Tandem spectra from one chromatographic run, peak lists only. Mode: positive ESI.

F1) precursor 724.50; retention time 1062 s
716.418 12
716.178 6
715.499 7
715.353 7
709.386 9
708.400 10
704.554 6
703.347 8
702.327 14
701.358 7
701.138 9
697.280 7
673.130 9
655.159 6
585.328 7
584.314 10
561.326 6
536.300 16
535.300 36
534.296 100
518.320 14
513.368 8
475.224 15
425.379 6
389.086 9
388.091 7
387.087 41
372.120 8
371.118 17
350.137 7
349.135 13
184.071 22
147.078 10
104.106 6

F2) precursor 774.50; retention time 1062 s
772.567 5
771.407 3
770.510 9
768.595 4
767.490 4
766.476 3
762.556 5
761.584 13
761.455 4
760.576 28
759.565 52
759.217 7
758.567 100
758.224 9
758.085 6
757.567 6
756.551 6
755.442 5
754.509 7
753.477 10
752.405 4
752.127 3
738.451 7
737.447 5
536.292 8
535.292 22
534.292 71
519.329 7
518.319 19
496.333 5
476.230 3
475.217 10
459.248 4
414.197 5
185.073 4
184.072 62

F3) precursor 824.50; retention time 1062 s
822.530 5
821.539 8
820.527 15
818.441 3
816.466 4
816.055 4
810.593 5
809.578 5
808.585 11
807.561 5
806.564 8
804.539 4
536.290 13
535.292 27
534.293 100
519.320 17
518.319 59
497.339 10
496.338 13
476.222 3
475.219 9
459.243 5
184.072 5
104.108 4

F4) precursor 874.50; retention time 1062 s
872.531 5
868.515 3
859.484 3
585.319 4
584.315 11
568.341 4
560.311 6
537.312 4
536.302 15
535.305 36
534.299 100
519.325 8
518.323 29
497.345 6
496.342 20
475.223 6

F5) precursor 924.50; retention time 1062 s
915.533 3
913.535 3
912.492 4
911.489 5
910.516 9
908.564 4
906.543 4
906.464 3
585.315 3
584.313 7
568.344 3
560.312 5
537.318 4
536.302 15
535.304 33
534.300 100
519.329 11
518.323 26
497.356 3
496.346 9
475.222 8
459.245 4
104.107 3

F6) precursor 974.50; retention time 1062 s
967.466 3
966.316 9
965.311 25
964.305 41
962.331 4
958.567 4
618.182 5
617.179 19
616.180 35
615.181 4
614.176 3
599.436 11
584.317 7
537.292 4
536.298 12
535.301 27
534.298 92
519.328 10
518.325 36
510.363 3
498.343 8
497.342 44
496.339 100
478.326 6
475.222 7
184.073 3

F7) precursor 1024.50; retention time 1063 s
1020.676 4
1019.677 11
1018.697 27
1017.692 40
1016.652 7
1015.665 25
1014.655 65
1013.655 100
1012.614 4
1005.635 3
1003.648 5
1002.667 6
584.312 5
560.312 3
546.354 6
537.300 3
536.297 17
535.298 33
534.295 98
519.321 11
518.321 34
497.337 5
496.340 19
475.219 7

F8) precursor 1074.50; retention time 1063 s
1070.731 3
1070.601 4
1068.695 7
1067.692 16
1066.644 5
1065.743 3
1065.674 6
1065.464 4
1064.661 31
1063.669 44
1060.723 4
1059.609 3
1058.604 3
1057.645 9
1056.646 22
1055.637 34
1054.578 4
1053.660 3
1052.569 3
1031.647 3
1029.622 5
1014.651 3
1013.646 4
585.315 7
584.305 17
568.337 7
560.309 10
537.299 7
536.295 16
535.299 41
534.292 100
519.325 6
518.321 20
496.339 6
475.220 4

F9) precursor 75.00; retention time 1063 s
72.085 4
70.064 4
69.045 19
67.049 3
65.038 6
61.040 3
61.028 7
60.082 6
60.056 6
60.043 5
59.049 100
55.056 3
53.039 6
53.002 17
51.022 4

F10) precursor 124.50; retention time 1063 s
122.102 7
121.028 10
120.087 6
119.086 100
119.060 8
118.088 87
117.072 25
116.060 5
115.056 12
114.099 8
114.083 6
109.079 9
109.012 8
108.082 17
107.085 8
104.063 17
103.055 27
93.060 14
92.056 10
91.055 85
79.054 15
78.045 11
77.039 38
75.046 5
73.066 16
72.081 16
65.040 32
64.924 8
62.928 10
61.030 5
59.072 19
59.050 40
58.066 75
57.073 6
53.040 7
51.023 8

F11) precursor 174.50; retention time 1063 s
172.111 24
170.097 27
165.091 15
163.120 11
162.108 21
161.096 14
159.158 11
159.066 11
158.154 100
158.098 22
156.082 11
155.086 14
151.127 15
149.024 65
135.099 25
135.044 33
134.096 15
133.093 20
133.064 37
132.084 11
128.062 13
121.030 14
119.086 11
115.055 21
114.964 12
107.049 16
106.070 15
105.070 24
98.984 11
93.061 18
91.054 17
81.069 21
77.037 17
73.064 19
59.048 14
57.071 11

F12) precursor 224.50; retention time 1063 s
222.113 16
221.132 21
220.179 42
219.172 30
217.105 25
213.147 14
211.137 18
209.057 13
207.029 18
205.157 84
203.148 14
203.059 20
200.163 26
177.127 15
177.054 23
173.076 31
165.054 33
163.040 20
159.064 37
158.026 20
157.093 15
155.070 15
149.021 100
147.078 16
145.099 20
140.998 25
135.116 17
129.066 14
119.084 15
111.116 19
109.100 14
93.069 17
91.051 16
81.068 14
79.053 14
69.069 15

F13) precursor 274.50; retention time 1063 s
270.316 7
256.298 13
255.186 4
249.190 4
223.098 3
205.084 11
201.047 3
150.026 12
149.022 100
57.069 4

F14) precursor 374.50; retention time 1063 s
371.285 6
371.254 7
371.118 19
367.193 24
365.276 8
363.296 7
363.160 11
359.152 7
355.219 12
355.071 15
354.278 10
353.245 7
351.209 12
349.139 11
347.258 12
345.254 6
339.254 10
335.276 11
329.243 6
321.248 6
319.256 6
317.213 6
313.217 14
301.217 6
297.238 8
292.288 7
276.270 7
275.261 39
259.168 11
149.089 8
149.024 29
148.086 39
147.082 100
133.098 7
119.086 13
107.071 14

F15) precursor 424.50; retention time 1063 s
421.252 26
419.324 46
414.317 33
414.208 69
413.290 35
411.367 42
409.290 38
408.293 26
407.274 39
403.332 40
403.150 49
402.317 24
402.259 25
401.309 29
400.339 34
395.289 36
392.306 30
391.277 48
389.271 58
386.182 25
385.314 41
383.300 45
381.271 41
377.277 43
373.263 24
357.284 26
347.278 25
336.202 28
277.220 39
275.170 28
221.087 32
203.142 25
185.119 37
157.096 33
147.080 100
59.062 42

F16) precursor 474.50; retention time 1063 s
419.255 7
314.276 5
313.272 19
258.109 10
186.077 4
185.075 27
184.072 100
166.062 6
124.998 11
105.109 6
104.105 44
86.095 7

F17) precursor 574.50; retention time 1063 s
570.340 13
569.331 17
568.339 41
565.328 6
564.321 5
563.312 8
562.308 26
561.320 43
560.313 100
558.290 6
554.392 4
539.356 4
535.297 4
534.295 15
527.236 4
526.242 14
525.235 35
522.359 4
521.241 5
519.325 7
518.321 19
510.269 4
509.262 17
502.247 6
501.235 23
498.346 5
497.346 26
496.343 76
478.329 4
459.248 9
441.102 7
339.290 10
184.073 18
162.955 5
104.106 20
86.095 3

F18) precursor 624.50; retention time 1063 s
621.300 4
619.184 4
618.193 10
617.183 35
616.181 85
614.181 11
613.292 4
613.185 5
612.188 13
611.240 6
611.187 17
610.192 31
608.426 5
608.229 13
606.350 4
605.358 5
602.290 5
581.321 4
560.316 5
558.163 6
557.168 9
546.352 7
537.302 5
536.298 13
535.300 28
534.299 100
518.323 13
496.339 7
475.223 20
459.246 4
356.071 5
355.073 21
281.054 4
221.085 7
184.073 4
104.108 5

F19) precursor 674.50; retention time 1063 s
672.421 7
672.155 7
669.331 6
668.176 7
666.196 9
665.390 6
664.196 5
661.168 7
660.500 8
657.364 9
655.138 6
654.134 15
638.163 5
618.191 8
617.182 30
616.180 71
615.182 6
585.325 8
584.314 15
560.311 6
536.308 17
535.301 36
534.296 100
525.238 6
519.322 9
518.323 24
496.339 7
475.226 23
430.086 7
429.090 12
387.095 6
355.068 5
349.136 15
341.020 8
147.081 25
104.108 5

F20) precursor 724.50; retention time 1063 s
721.322 6
718.195 7
714.410 6
713.357 7
712.435 8
710.433 5
709.394 9
708.436 11
703.420 8
703.251 5
702.537 9
701.365 8
701.152 5
688.432 5
655.138 6
641.380 5
637.453 6
616.162 6
611.143 6
584.308 13
536.296 11
535.298 20
534.294 100
525.230 5
519.331 6
518.329 17
479.329 5
476.224 6
475.218 14
407.378 5
388.097 11
387.087 37
371.116 14
349.134 11
184.073 19
147.081 7

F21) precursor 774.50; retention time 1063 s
772.595 5
771.492 5
770.510 7
769.478 4
766.586 4
766.371 4
764.467 4
761.588 13
760.577 35
760.226 6
760.094 4
759.568 57
759.226 7
759.093 4
758.567 100
758.231 5
756.547 7
756.112 5
754.496 5
753.458 8
751.466 6
737.449 6
584.316 5
561.304 5
537.295 4
536.301 9
535.294 22
534.295 64
519.320 4
518.315 20
496.335 5
475.230 9
414.197 5
387.093 4
185.074 4
184.073 63

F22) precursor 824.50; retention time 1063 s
824.488 4
822.544 6
821.532 14
820.526 19
819.345 4
818.447 3
818.044 3
817.457 3
816.477 6
813.464 4
812.625 4
811.601 6
811.501 4
810.606 9
809.608 4
808.576 11
807.559 9
806.561 17
804.550 12
762.480 3
560.304 4
537.301 4
536.297 12
535.295 34
534.294 100
520.325 4
519.329 13
518.319 64
496.339 14
476.233 3
475.224 10
459.253 4
184.071 12
104.107 5

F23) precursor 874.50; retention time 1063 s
872.515 4
872.019 4
870.510 3
866.462 5
862.509 4
859.457 5
854.539 4
851.454 5
616.177 3
584.309 6
561.312 3
560.320 6
545.342 3
544.345 7
536.299 12
535.301 34
534.299 100
519.327 8
518.325 31
496.341 12
475.223 8
459.254 3
104.108 4

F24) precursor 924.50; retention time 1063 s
922.021 3
917.984 3
917.561 4
916.568 4
915.568 4
914.564 4
911.475 4
910.499 11
908.527 3
908.237 3
907.575 3
906.461 3
905.919 4
902.478 3
895.518 4
616.179 3
608.240 3
584.316 9
560.313 5
537.298 4
536.296 17
535.301 36
534.297 100
520.328 4
519.327 9
518.324 38
497.346 4
496.336 12
475.228 8
431.125 4

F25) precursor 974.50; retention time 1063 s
972.665 5
970.593 3
968.611 5
966.304 10
965.305 33
964.306 47
962.305 7
954.584 3
953.540 3
618.188 6
617.173 16
616.176 44
614.192 5
599.438 7
585.321 3
584.307 6
560.311 6
536.298 12
535.294 28
534.296 97
519.320 10
518.318 39
498.336 7
497.341 34
496.338 100
478.326 7
475.219 6
184.072 4
104.106 4

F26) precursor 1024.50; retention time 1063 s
1019.693 9
1018.690 31
1017.685 46
1016.661 12
1015.665 23
1014.659 60
1013.657 100
1004.668 4
1003.167 4
584.314 3
560.313 4
546.355 7
536.295 13
535.300 25
534.296 88
522.356 3
519.326 9
518.322 30
497.347 3
496.339 13
475.225 6

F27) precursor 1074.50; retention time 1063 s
1072.628 6
1071.657 10
1070.694 5
1068.720 6
1068.635 4
1067.681 4
1065.718 4
1065.596 3
1064.670 19
1064.538 4
1063.666 24
1058.650 5
1058.479 4
1057.633 8
1056.641 21
1055.641 22
1055.552 4
1054.596 6
1052.626 5
1051.657 4
1013.670 5
991.687 3
585.314 7
584.312 14
561.312 4
560.304 9
546.352 4
537.302 4
536.294 15
535.296 33
534.293 100
519.320 5
518.318 15
497.343 3
496.332 15
475.218 6

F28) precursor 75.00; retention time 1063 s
72.080 3
70.064 4
69.044 24
65.038 9
61.030 9
60.080 15
60.045 5
59.048 100
58.871 6
56.046 5
55.052 4
53.037 6
53.000 13

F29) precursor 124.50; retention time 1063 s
122.097 13
122.038 4
121.093 4
121.032 10
120.092 13
119.086 100
118.086 67
118.060 4
117.073 15
115.055 24
109.013 8
108.082 8
104.062 10
103.054 11
100.074 4
97.073 4
94.068 9
93.063 11
92.057 5
91.055 62
79.053 16
78.045 8
77.038 28
73.066 13
72.082 6
70.066 4
69.068 8
65.040 22
59.073 14
59.050 28
58.066 35
58.032 8
56.052 5
55.055 8
53.040 4
51.023 4

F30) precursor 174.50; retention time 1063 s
171.148 12
170.097 25
165.063 10
164.142 11
163.120 16
163.039 23
162.112 19
161.102 10
159.071 12
158.154 100
158.100 11
154.067 10
152.142 15
150.029 10
149.023 77
144.078 12
141.071 13
136.079 13
135.091 14
135.043 37
133.066 22
130.066 16
121.099 12
119.079 11
114.963 17
112.895 13
107.080 16
107.049 14
105.070 17
93.061 11
91.055 14
88.022 11
77.037 13
73.066 17
65.038 11
57.069 16

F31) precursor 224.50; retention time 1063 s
222.111 16
220.176 41
220.089 16
219.175 26
219.086 25
217.155 24
217.105 38
215.097 16
207.179 18
207.150 24
206.160 21
205.157 68
203.143 16
203.066 17
193.152 20
177.123 17
177.056 23
175.142 17
173.078 20
169.092 23
165.053 37
159.065 47
150.024 18
149.021 100
145.101 21
141.000 22
129.068 16
121.060 15
119.082 19
111.114 15
109.102 15
95.085 18
93.069 16
77.038 15
73.064 25
57.069 22

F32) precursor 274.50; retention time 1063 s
270.319 7
270.281 4
256.301 13
249.186 4
205.088 9
201.048 3
150.026 12
149.023 100
121.029 4
81.070 3
57.070 5

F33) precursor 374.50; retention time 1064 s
372.256 7
371.247 7
371.118 20
367.184 22
365.284 8
363.295 6
363.165 9
355.216 10
355.071 9
351.216 9
350.313 9
350.134 6
349.130 12
344.251 6
341.096 7
339.238 8
335.279 17
331.243 7
313.213 9
301.209 7
297.242 8
292.282 9
279.226 6
276.262 10
275.256 25
259.165 7
241.177 6
149.087 10
149.022 29
148.082 34
147.079 100
133.101 7
130.083 6
129.056 8
119.084 9
107.069 17

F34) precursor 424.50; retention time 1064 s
419.312 33
418.250 28
417.322 34
415.262 35
414.315 29
414.201 48
413.291 30
412.354 42
411.345 32
409.283 53
409.194 32
408.282 48
407.277 58
406.279 39
403.310 49
403.139 62
395.282 32
391.285 44
389.266 50
385.298 39
385.209 31
383.299 27
371.246 27
367.300 33
363.288 28
343.251 33
297.240 33
283.049 29
275.163 32
251.195 29
221.085 40
185.115 46
149.021 35
147.077 100
133.099 34
59.059 57

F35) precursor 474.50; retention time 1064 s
419.255 7
314.275 5
313.272 21
258.109 10
186.075 5
185.074 24
184.071 100
166.061 7
124.998 12
105.108 7
104.105 44
86.095 8
60.080 3

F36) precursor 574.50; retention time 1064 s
570.352 9
569.340 15
568.340 38
566.289 4
563.316 10
562.321 25
561.323 44
560.313 100
560.205 4
559.307 5
559.214 6
558.304 7
557.280 4
534.300 13
527.246 5
526.238 10
525.236 36
521.255 3
519.337 4
518.325 16
509.267 18
502.245 6
501.241 30
498.351 4
497.344 18
496.343 55
478.338 3
459.248 7
441.100 5
339.289 9
184.073 11
162.956 8
104.107 14
86.097 4

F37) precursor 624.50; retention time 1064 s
618.417 6
618.258 4
618.191 11
617.464 4
617.177 43
616.177 93
615.185 6
614.180 13
613.185 8
612.185 14
611.182 19
610.186 40
609.232 4
608.226 15
606.286 4
605.363 5
602.289 4
561.320 4
560.313 8
557.161 11
546.358 7
537.299 4
536.302 14
535.300 33
534.297 100
518.315 15
496.342 5
476.226 5
475.220 19
459.249 4
356.071 9
355.070 18
281.052 5
267.002 4
221.087 7
104.107 6

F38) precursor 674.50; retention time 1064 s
672.147 8
671.423 8
668.366 7
666.365 6
665.383 5
663.402 6
662.170 6
659.374 5
657.353 5
655.376 5
655.140 9
654.132 16
651.363 8
618.194 6
617.179 38
616.176 72
615.176 6
614.178 6
611.154 8
610.156 5
584.314 12
536.293 14
535.294 34
534.291 100
525.243 8
518.321 10
496.335 5
475.225 16
459.249 8
430.086 5
429.089 8
349.129 10
341.015 5
221.084 5
147.080 26
104.108 6

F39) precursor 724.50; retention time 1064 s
722.409 10
721.442 7
718.409 10
713.350 6
710.458 8
710.401 10
708.151 7
707.350 10
706.495 11
705.399 9
703.370 8
702.507 7
655.143 11
616.181 7
611.123 7
584.309 12
560.306 11
536.297 15
535.298 25
534.294 100
518.320 25
513.374 8
501.366 7
496.340 9
475.221 22
459.247 7
398.221 8
389.086 7
388.095 14
387.087 58
372.115 8
371.115 11
349.135 10
184.070 32
147.079 12
104.104 7

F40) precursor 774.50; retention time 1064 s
772.595 4
771.352 4
770.498 5
768.593 3
766.507 5
766.126 4
765.381 6
763.483 4
762.616 4
761.588 12
761.231 5
760.586 33
760.216 4
759.579 49
759.212 6
758.570 100
758.227 8
757.555 5
757.376 4
756.559 7
755.464 7
754.476 5
753.464 12
737.452 4
608.245 4
584.317 5
560.303 5
536.307 6
535.296 18
534.296 62
519.327 7
518.321 14
496.336 7
475.224 6
185.079 4
184.074 58

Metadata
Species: Homo sapiens
Mass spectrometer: TripleTOF 5600+
Study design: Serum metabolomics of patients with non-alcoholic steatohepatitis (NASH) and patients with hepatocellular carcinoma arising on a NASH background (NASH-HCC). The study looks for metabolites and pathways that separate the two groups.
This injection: method: SWATH positive mode; material: serum; clinical group: NASH without carcinoma
Data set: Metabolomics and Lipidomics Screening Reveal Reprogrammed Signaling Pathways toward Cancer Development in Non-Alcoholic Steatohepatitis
